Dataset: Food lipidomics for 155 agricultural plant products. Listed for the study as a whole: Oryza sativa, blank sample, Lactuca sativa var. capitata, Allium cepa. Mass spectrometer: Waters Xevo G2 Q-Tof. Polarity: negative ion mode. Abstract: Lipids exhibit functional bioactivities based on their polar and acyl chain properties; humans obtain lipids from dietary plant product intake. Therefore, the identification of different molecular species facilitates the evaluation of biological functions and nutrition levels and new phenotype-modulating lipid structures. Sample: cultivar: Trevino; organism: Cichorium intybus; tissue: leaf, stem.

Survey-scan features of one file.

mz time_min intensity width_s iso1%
899.569 4.65 1.6e2 7 -
1554.145 4.65 1.5e2 8 88
814.560 4.66 4.6e2 6 -
873.596 4.66 3.6e2 6 -
670.446 4.66 1.6e2 3 -
1014.545 4.67 3.6e2 8 -
843.594 4.67 3.2e2 3 -
842.601 4.67 2.7e2 2 -
856.535 4.67 2.2e2 3 -
822.546 4.67 1.6e2 3 -
792.544 4.68 6.2e2 3 -
693.455 4.68 5.8e2 3 -
669.452 4.68 4.0e2 11 -
687.489 4.68 1.8e2 5 -
793.535 4.68 1.8e2 6 -
812.544 4.68 5.3e2 3 -
898.582 4.68 4.7e2 3 -
698.487 4.68 2.3e2 2 -
824.561 4.68 1.5e2 5 -
827.569 4.69 4.6e2 2 -
816.579 4.69 2.6e2 2 -
124.056 4.69 1.6e2 4 -
991.670 4.70 6.2e2 4 -
992.660 4.70 2.7e2 3 -
971.534 4.71 2.7e2 11 -
485.286 4.71 2.4e2 6 -
933.509 4.71 2.4e2 3 -
1274.890 4.72 4.9e2 3 57
952.655 4.72 3.3e2 5 -
144.884 4.72 2.8e2 9 -
859.602 4.72 2.6e2 5 -
951.852 4.72 2.1e2 4 -
953.763 4.72 1.9e2 3 -
784.542 4.72 5.9e2 4 63
660.538 4.72 5.8e2 4 -
197.805 4.72 5.6e2 2 -
624.558 4.72 5.4e2 4 -
1020.515 4.72 4.9e2 5 -
1026.552 4.72 4.3e2 4 -
1001.539 4.72 4.3e2 5 -
